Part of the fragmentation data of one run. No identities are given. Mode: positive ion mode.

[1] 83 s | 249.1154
104.0501 (12) 111.9798 (8) 130.9793 (8) 131.0603 (100) 132.0656 (29) 132.9553 (10) 133.0746 (8) 133.9869 (9) 145.0760 (31) 146.0784 (13) 146.9535 (9) 148.9344 (11) 158.9530 (9) 159.0878 (9) 162.0795 (11) 163.0659 (10) 163.0913 (8) 169.0780 (18) 170.0826 (15) 173.0753 (9) 174.9930 (9) 175.0771 (9) 183.0943 (20) 184.9508 (8) 185.1083 (45) 187.1277 (10) 189.1022 (17) 191.9747 (9) 201.0981 (10) 203.1176 (24) 207.0623 (10) 208.9511 (9) 213.1034 (75) 231.1164 (18) 233.0565 (8) 247.1431 (12)

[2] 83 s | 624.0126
393.9696 (3) 395.9681 (2) 415.9763 (2) 455.9858 (4) 477.9881 (7) 540.0050 (12) 541.0095 (2) 558.0131 (5) 622.0294 (100)

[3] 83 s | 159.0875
47.0274 (8) 53.0692 (8) 56.0466 (9) 79.9753 (9) 98.9754 (29) 100.9763 (9) 104.0528 (11) 117.9280 (11) 118.0499 (10) 119.0590 (31) 120.0635 (9) 122.9935 (12) 126.0916 (12) 131.0592 (100) 132.0668 (58) 132.0933 (9) 133.0585 (9) 135.9761 (9) 139.0046 (10) 143.0610 (11) 144.0811 (9) 145.0768 (85) 146.0841 (68) 147.0824 (11) 152.9681 (9) 157.0732 (18) 157.0968 (8)

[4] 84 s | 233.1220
90.9456 (5) 108.9243 (6) 114.9474 (10) 115.9431 (4) 119.0598 (49) 120.0604 (9) 130.0756 (4) 131.0579 (12) 132.0693 (5) 132.9610 (13) 140.0833 (4) 142.9572 (15) 145.0759 (11) 146.0824 (5) 147.0887 (6) 150.9727 (7) 156.0668 (9) 156.9760 (6) 157.0751 (6) 159.0890 (5) 160.9524 (5) 171.0914 (14) 173.9896 (5) 186.1155 (5) 188.9121 (5) 189.1037 (100) 190.1065 (11) 191.1133 (5) 197.0471 (5) 199.0853 (11) 200.0931 (5) 205.1229 (5) 215.1168 (5) 217.1012 (5) 219.0420 (5) 231.1962 (5)

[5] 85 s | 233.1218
109.0634 (6) 116.0588 (5) 119.0602 (70) 120.0696 (6) 121.9682 (5) 131.0631 (25) 131.9529 (10) 131.9745 (11) 132.0654 (7) 132.9603 (7) 133.0747 (10) 142.9542 (7) 145.0405 (5) 146.0800 (8) 147.0905 (5) 149.0097 (5) 149.9625 (5) 150.9803 (6) 156.0654 (6) 157.0790 (20) 158.0117 (7) 159.0938 (9) 161.0740 (5) 171.0340 (5) 171.0915 (9) 173.1082 (5) 175.0877 (5) 183.0994 (7) 189.1040 (100) 190.1049 (7) 191.0775 (5) 199.0869 (12) 201.0112 (5) 215.1226 (11) 216.1526 (5) 217.1023 (7)

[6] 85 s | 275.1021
85.0985 (33) 98.9720 (52) 111.0956 (28) 114.0995 (51) 114.9483 (36) 131.1022 (30) 131.9517 (30) 132.0645 (31) 132.9588 (100) 132.9920 (30) 137.0309 (27) 141.0618 (27) 142.9551 (33) 145.0746 (50) 147.0258 (27) 149.9579 (35) 150.9671 (63) 158.9344 (53) 159.0608 (33) 162.1150 (41) 165.1344 (28) 171.0278 (28) 173.9590 (77) 183.0868 (41) 186.1074 (28) 186.9602 (32) 188.0958 (29) 191.9708 (81) 199.1325 (34) 211.0897 (32) 212.0847 (28) 215.1189 (28) 218.1218 (30) 219.0449 (28) 233.0869 (29) 235.0248 (30)

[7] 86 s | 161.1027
98.9752 (3) 110.0075 (3) 118.0516 (3) 119.0604 (21) 120.0593 (2) 131.0599 (7) 132.0689 (10) 145.0377 (3) 145.0765 (100) 146.0839 (36) 147.0877 (3) 159.0900 (4)

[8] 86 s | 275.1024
98.9762 (40) 100.9443 (25) 114.0898 (29) 117.1066 (24) 121.0341 (33) 130.9633 (24) 131.9469 (39) 132.9606 (90) 133.0929 (26) 139.0050 (24) 139.0683 (33) 143.0360 (28) 149.9621 (26) 150.9671 (100) 157.0059 (27) 158.9371 (25) 158.9630 (26) 158.9880 (25) 161.1166 (28) 162.0770 (24) 166.0530 (30) 166.9485 (28) 173.9607 (61) 185.0833 (51) 187.0907 (27) 191.0308 (30) 191.0638 (28) 191.9722 (40) 193.0038 (25) 214.9993 (27) 217.1072 (49) 232.9593 (26) 234.9832 (26) 258.1192 (25) 259.8056 (27) 273.1462 (26)

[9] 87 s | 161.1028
92.0499 (2) 118.0521 (5) 119.0605 (14) 120.0641 (3) 128.0177 (4) 128.1025 (2) 131.0600 (6) 132.0692 (21) 145.0765 (100) 146.0836 (35) 147.0879 (4) 159.0949 (2)

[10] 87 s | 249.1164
92.0655 (6) 113.9815 (6) 131.0012 (6) 131.0594 (13) 132.0720 (8) 132.9592 (11) 133.0218 (5) 133.0766 (37) 134.0729 (5) 137.9216 (5) 144.9785 (7) 145.0771 (36) 149.9578 (6) 151.0532 (5) 157.0714 (9) 159.9548 (5) 167.9196 (8) 168.9287 (9) 172.1008 (6) 174.0937 (7) 174.8982 (6) 178.9172 (6) 183.0939 (7) 185.1068 (8) 185.9359 (7) 188.0875 (6) 192.9263 (6) 197.0836 (6) 203.1189 (100) 204.1216 (25) 208.0325 (6) 213.1061 (8) 231.1130 (6) 233.0989 (8) 238.0340 (6) 247.1481 (13)

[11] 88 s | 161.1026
63.0762 (5) 92.0526 (5) 93.0546 (4) 93.0853 (5) 95.0798 (5) 98.9736 (4) 100.0690 (4) 101.0181 (4) 103.0308 (4) 104.0446 (4) 105.0491 (4) 108.0956 (4) 116.0501 (5) 116.8613 (4) 117.0454 (5) 118.0505 (7) 119.0166 (5) 119.0618 (20) 128.0229 (6) 130.0370 (5) 131.0605 (22) 132.0680 (41) 132.1127 (4) 133.0774 (5) 134.0466 (4) 137.0215 (5) 145.0350 (5) 145.0764 (100) 146.0822 (38) 155.0063 (5) 156.1199 (4) 159.1108 (5)

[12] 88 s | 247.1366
92.0311 (5) 103.9594 (5) 106.9655 (4) 129.0443 (6) 131.9459 (5) 132.0618 (5) 132.9575 (6) 133.0756 (42) 134.0788 (7) 140.0643 (5) 143.9647 (5) 145.0197 (5) 145.0773 (12) 147.0980 (4) 158.9352 (5) 159.0964 (5) 161.1169 (4) 162.1098 (5) 165.0167 (5) 168.0706 (5) 173.1170 (5) 176.9343 (5) 185.1084 (9) 190.9344 (5) 202.9951 (5) 203.1203 (100) 204.1230 (12) 205.1193 (5) 207.1326 (5) 211.0871 (13) 213.1138 (6) 227.9330 (5) 229.0783 (5) 229.1054 (6) 229.1373 (9) 245.1738 (5)

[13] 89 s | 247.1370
48.9618 (9) 110.0771 (7) 116.9861 (8) 127.0759 (7) 129.0418 (9) 131.0578 (13) 132.9529 (9) 133.0756 (68) 134.0789 (8) 141.0185 (8) 145.0740 (32) 146.0816 (14) 148.9877 (8) 150.9334 (7) 157.0776 (9) 158.0815 (8) 159.0923 (49) 166.9402 (8) 171.0768 (7) 175.0797 (8) 176.9370 (9) 177.0031 (9) 177.1007 (13) 178.1089 (9) 181.0754 (7) 185.0426 (8) 185.1106 (19) 187.1177 (8) 197.8881 (7) 201.0731 (8) 201.1031 (16) 203.0773 (9) 203.1180 (100) 204.1199 (16) 226.1532 (8) 229.1332 (12)

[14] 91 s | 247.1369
104.0507 (6) 119.0571 (5) 120.9969 (6) 127.0087 (5) 129.0428 (6) 131.0648 (9) 132.0674 (16) 133.0744 (29) 134.0742 (5) 135.0916 (5) 139.0260 (7) 144.0789 (9) 146.0802 (7) 150.1054 (5) 156.0737 (10) 158.0681 (5) 158.0850 (7) 159.0921 (100) 159.1459 (5) 160.0980 (7) 160.1786 (5) 166.9463 (5) 169.0751 (8) 170.0875 (8) 171.0916 (10) 172.0809 (5) 173.1107 (13) 177.1040 (38) 183.0936 (8) 185.1105 (7) 189.1038 (8) 201.1057 (7) 203.1183 (43) 204.1273 (5) 229.1333 (28) 245.1437 (5)

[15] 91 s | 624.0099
393.9684 (5) 413.9814 (2) 455.9881 (2) 457.9876 (3) 475.9954 (4) 477.9888 (5) 540.0067 (14) 558.0121 (4) 622.0289 (100)

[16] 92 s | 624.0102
289.9479 (2) 393.9711 (4) 413.9763 (2) 455.9854 (3) 475.9936 (3) 477.9891 (4) 540.0058 (13) 558.0109 (5) 622.0288 (100)

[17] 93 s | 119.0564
80.0340 (8) 91.9015 (11) 92.0480 (17) 92.0636 (13) 92.0942 (10) 94.9578 (6) 96.9956 (9) 97.9498 (9) 119.0600 (100)

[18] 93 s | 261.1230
98.9752 (100) 99.9736 (16) 102.9926 (9) 106.0728 (9) 107.0170 (9) 112.9478 (9) 133.0762 (15) 139.0754 (9) 142.9504 (12) 145.9691 (9) 149.0242 (9) 151.9758 (10) 157.9780 (9) 158.9379 (14) 158.9949 (29) 159.0182 (9) 161.1164 (9) 167.0745 (10) 169.0793 (12) 171.0537 (9) 177.0058 (15) 182.9721 (10) 183.0706 (12) 183.9731 (9) 189.1089 (12) 194.9480 (9) 201.0986 (17) 203.1171 (9) 210.8528 (9) 216.1146 (12) 217.1334 (9) 218.1364 (13) 231.1146 (9) 245.1286 (11) 251.9237 (10) 255.0104 (11)

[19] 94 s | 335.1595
62.0930 (5) 117.0700 (6) 124.0035 (6) 124.9953 (6) 130.9497 (5) 131.0591 (5) 132.0717 (8) 133.0755 (8) 134.0605 (6) 145.0217 (5) 145.0719 (5) 159.0935 (6) 161.0079 (5) 163.0361 (6) 174.0053 (5) 176.0046 (5) 177.0800 (5) 189.1390 (5) 193.0894 (5) 199.1293 (5) 201.1014 (5) 201.1420 (5) 211.0405 (6) 213.0443 (5) 214.9672 (6) 217.1350 (100) 217.9602 (5) 218.1319 (13) 227.1225 (12) 233.0737 (10) 245.1270 (10) 246.1309 (6) 251.0824 (5) 263.1403 (57) 265.1536 (7) 310.9674 (5)

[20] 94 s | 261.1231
52.0068 (10) 76.0168 (10) 89.9446 (13) 98.9750 (100) 102.9707 (11) 104.0102 (10) 108.0832 (13) 110.9573 (11) 121.0057 (13) 123.0111 (11) 131.0657 (17) 132.0677 (16) 132.9553 (10) 140.0032 (11) 140.9673 (10) 144.0234 (11) 148.0983 (12) 158.9944 (27) 160.0027 (12) 170.9627 (12) 175.9518 (13) 175.9808 (11) 176.0310 (11) 178.9850 (10) 180.9779 (14) 183.1029 (11) 185.1076 (10) 190.0700 (10) 209.0490 (11) 212.1136 (11) 213.0153 (13) 217.1289 (10) 225.1084 (10) 241.1375 (11) 243.1109 (21) 259.1457 (14)

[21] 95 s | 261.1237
97.0249 (15) 98.9741 (100) 110.0291 (13) 116.9864 (22) 119.0576 (34) 130.0886 (12) 131.0581 (13) 134.9969 (17) 140.0016 (12) 145.0503 (18) 146.0831 (15) 147.0570 (13) 147.1004 (14) 150.9530 (12) 159.0916 (15) 163.0404 (13) 170.0227 (13) 174.0681 (13) 175.9860 (13) 181.0367 (12) 184.0927 (12) 185.1130 (17) 186.1052 (13) 196.0963 (14) 198.9778 (23) 199.1203 (15) 201.0477 (17) 201.0984 (21) 201.9821 (13) 204.0107 (13) 215.0342 (13) 215.9683 (13) 220.0643 (13) 225.1466 (13) 227.1242 (14) 243.1098 (14)

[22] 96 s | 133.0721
48.0187 (4) 81.9237 (6) 87.9042 (5) 91.0476 (5) 92.0458 (20) 92.0750 (3) 93.9681 (3) 97.9871 (6) 111.0138 (4) 118.0491 (4) 131.0606 (6) 133.0760 (100)

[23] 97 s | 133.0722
50.0139 (17) 74.9490 (24) 79.9664 (13) 91.0392 (25) 92.0469 (69) 93.0520 (34) 98.9738 (24) 102.1205 (19) 105.0451 (16) 115.0540 (19) 117.0657 (19) 117.0851 (12) 118.0538 (78) 118.0748 (14) 118.9234 (16) 120.0429 (30) 131.0592 (100)

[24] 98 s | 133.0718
45.0519 (16) 46.0695 (13) 84.0706 (22) 91.0380 (23) 91.0551 (15) 92.0494 (100) 93.0541 (24) 95.0741 (12) 95.8747 (17) 107.0664 (17) 115.0093 (18) 116.0524 (21) 116.8765 (16) 117.0421 (23) 118.0544 (87) 118.1592 (20) 124.9976 (19) 131.0613 (54)

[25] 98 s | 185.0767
92.0503 (12) 94.0413 (14) 94.1089 (10) 97.0622 (16) 98.9759 (11) 99.0408 (13) 101.0122 (11) 103.0531 (17) 103.9784 (11) 104.0443 (14) 105.0675 (11) 112.9922 (13) 118.9365 (14) 119.0656 (15) 121.0123 (16) 131.0066 (15) 131.0604 (85) 132.0660 (11) 132.9966 (17) 135.1079 (13) 138.0831 (10) 139.0777 (13) 141.0216 (15) 143.0632 (18) 145.0097 (13) 145.0571 (13) 145.0622 (10) 152.0521 (11) 158.0716 (100) 158.1017 (12) 159.0758 (15) 159.0947 (15) 160.9902 (11) 163.0202 (13) 170.0980 (10) 171.0954 (12)

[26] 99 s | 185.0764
85.9261 (12) 96.1182 (21) 98.9732 (22) 102.9683 (16) 102.9986 (13) 104.9921 (22) 107.9861 (16) 109.0672 (21) 115.0071 (13) 120.0429 (19) 123.0134 (20) 123.0774 (14) 124.0854 (17) 125.0643 (13) 129.0203 (13) 131.0615 (97) 134.9392 (18) 139.0004 (15) 139.0777 (18) 141.9559 (14) 145.0635 (13) 146.0148 (17) 151.0753 (20) 158.0734 (100) 159.0558 (18) 159.0808 (24) 164.8074 (14) 165.0271 (14) 166.0831 (17) 166.9897 (17) 167.0385 (17) 168.0576 (14) 168.1120 (25) 171.0954 (16) 179.0357 (14) 183.0613 (13)

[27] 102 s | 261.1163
53.0387 (6) 98.9750 (58) 101.9377 (6) 116.9866 (7) 119.0589 (6) 132.0671 (6) 132.9575 (7) 134.1802 (6) 135.0824 (6) 145.0191 (11) 145.0439 (6) 145.1037 (9) 149.0217 (7) 150.0454 (6) 157.0766 (10) 158.9963 (9) 159.0872 (7) 163.0886 (7) 173.0726 (56) 174.0776 (6) 174.9639 (6) 177.9568 (6) 183.0059 (6) 183.1033 (6) 185.0878 (6) 187.0661 (6) 189.0514 (6) 189.1059 (7) 191.0444 (12) 195.0162 (6) 195.0589 (6) 201.1027 (27) 241.1383 (7) 243.1128 (100) 244.1175 (27) 245.1223 (8)

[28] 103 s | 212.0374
56.9570 (11) 90.9469 (12) 95.0606 (11) 95.0818 (15) 112.9836 (11) 114.9462 (37) 117.0549 (15) 119.0600 (11) 124.0787 (16) 129.9525 (12) 130.9701 (16) 132.0647 (15) 132.9580 (100) 135.0731 (12) 140.9341 (11) 142.8433 (12) 142.9528 (19) 145.0431 (11) 146.0844 (11) 147.0618 (14) 147.9651 (13) 150.9664 (13) 150.9811 (14) 153.0934 (12) 163.0251 (17) 167.9675 (11) 169.9967 (13) 172.0564 (11) 172.9912 (13) 175.0271 (11) 191.9675 (11) 193.0206 (13) 194.0632 (11) 197.0749 (15) 197.1112 (12) 210.1227 (11)

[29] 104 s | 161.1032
104.0483 (2) 119.0604 (7) 131.0607 (32) 132.0688 (100) 133.0714 (9) 145.0769 (4)

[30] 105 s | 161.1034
119.0604 (5) 131.0608 (31) 132.0691 (100) 133.0717 (9) 145.0766 (4)

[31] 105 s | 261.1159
48.0393 (12) 55.9424 (12) 77.9729 (11) 98.9739 (96) 115.9559 (11) 119.0612 (32) 120.0635 (12) 121.0166 (12) 132.9506 (10) 139.9985 (22) 148.0643 (12) 157.0801 (13) 157.9667 (10) 159.0949 (21) 161.0305 (10) 163.0200 (17) 167.0127 (14) 170.0045 (14) 173.0732 (60) 175.0692 (12) 175.9570 (10) 177.0084 (12) 184.1010 (11) 189.8725 (11) 190.9949 (12) 191.0856 (14) 201.1019 (23) 204.0913 (10) 205.1000 (10) 212.1019 (10) 221.1600 (11) 227.1142 (14) 230.0998 (12) 243.1146 (100) 244.1171 (23) 259.1360 (11)

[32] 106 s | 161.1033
104.0494 (2) 119.0600 (7) 131.0607 (44) 132.0692 (100) 133.0723 (12) 145.0753 (5)

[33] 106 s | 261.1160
98.9749 (100) 100.9722 (9) 109.0613 (8) 116.9474 (7) 118.9819 (9) 119.0599 (16) 119.0786 (10) 131.0729 (7) 132.9542 (9) 140.0012 (8) 142.9527 (8) 145.0775 (17) 146.0844 (7) 156.9933 (8) 158.0130 (8) 158.9679 (8) 159.0043 (14) 165.8967 (7) 171.9860 (7) 172.0643 (8) 173.0723 (18) 176.9026 (10) 177.0074 (15) 181.0902 (8) 182.9598 (7) 191.0527 (13) 191.0911 (10) 199.1293 (14) 203.0660 (7) 203.1150 (7) 204.1130 (7) 222.9885 (9) 223.0301 (12) 228.1283 (7) 243.1134 (28) 244.1186 (14)

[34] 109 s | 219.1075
131.0608 (28) 132.0685 (47) 133.0714 (4) 145.0768 (11) 146.0807 (2) 157.0756 (3) 158.0840 (8) 159.0918 (6) 173.1086 (100) 174.1116 (9) 201.1039 (56) 202.1068 (4)

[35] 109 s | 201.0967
98.9763 (50) 99.9866 (20) 112.0743 (17) 116.9854 (45) 119.0599 (35) 120.0657 (22) 122.9503 (15) 128.9613 (19) 129.0268 (18) 131.0598 (43) 132.0669 (73) 133.0753 (100) 133.1000 (16) 134.0833 (15) 134.9529 (15) 137.9751 (15) 140.9954 (15) 144.0722 (18) 145.0751 (61) 147.0944 (16) 156.0651 (15) 157.0729 (39) 158.0847 (54) 158.9678 (16) 159.0789 (34) 159.0972 (50) 160.1005 (23) 168.9649 (15) 173.1073 (73) 174.1046 (28) 175.9872 (15) 183.0906 (20) 183.1188 (18) 185.0073 (17) 185.1047 (16) 201.0983 (43)

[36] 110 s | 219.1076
119.0613 (2) 131.0611 (29) 132.0685 (50) 133.0710 (4) 145.0768 (12) 146.0813 (3) 157.0766 (3) 158.0850 (9) 159.0917 (5) 173.1086 (100) 174.1116 (9) 201.1040 (44) 202.1068 (5)

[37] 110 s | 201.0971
92.0510 (18) 98.9742 (55) 100.9702 (13) 101.9396 (12) 103.9574 (14) 104.0508 (15) 110.0645 (11) 116.9828 (30) 119.0574 (29) 120.0515 (13) 129.0450 (11) 131.0618 (22) 132.0687 (42) 133.0773 (100) 134.0836 (14) 135.9365 (12) 143.0328 (14) 144.9592 (13) 145.0778 (27) 147.0931 (21) 153.0245 (11) 155.0558 (12) 156.9652 (13) 157.0182 (13) 157.9790 (11) 158.0789 (16) 159.0854 (11) 160.0830 (23) 169.0800 (24) 169.9733 (15) 173.1094 (33) 174.1045 (25) 176.9780 (11) 182.0843 (12) 197.0860 (16) 199.0967 (13)

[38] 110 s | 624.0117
393.9699 (2) 413.9777 (3) 475.9959 (3) 477.9857 (4) 540.0047 (13) 558.0132 (5) 622.0296 (100)

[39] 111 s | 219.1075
131.0608 (26) 132.0689 (49) 133.0710 (3) 145.0770 (11) 157.0766 (2) 158.0842 (8) 159.0923 (7) 173.1089 (100) 174.1108 (9) 201.1036 (45) 202.1065 (5)

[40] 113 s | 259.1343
98.9541 (14) 98.9753 (100) 99.1263 (11) 99.9815 (12) 111.9861 (14) 113.9772 (11) 114.0409 (11) 114.9474 (11) 115.0583 (11) 116.9861 (14) 131.9620 (11) 132.0703 (12) 132.9572 (19) 138.9628 (15) 142.9551 (11) 151.0801 (11) 156.8887 (11) 157.0532 (12) 158.9969 (16) 159.0156 (13) 160.0932 (11) 161.0734 (12) 169.0311 (11) 169.0804 (12) 177.0153 (11) 177.0985 (11) 178.0126 (11) 182.0844 (11) 182.9654 (11) 183.1008 (12) 187.0681 (11) 197.1364 (12) 199.1181 (13) 205.0602 (11) 243.1156 (11) 259.1370 (13)

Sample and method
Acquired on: impact
Study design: Marine sea surface water and sea spray aerosol samples were collected over a period of weeks in a mesocosm-type study (CAICE). Surface water was extracted on C18 or carbon (CARB) solid-phase filters and compared with aerosol samples by LC-MS.
This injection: material: sea spray aerosol; extract: aerosol headspace collection; method: injection 10 uL
Dataset: CAICE CARB C18 Aerosol Headspace Samples Maxis Impact LCMS Runs
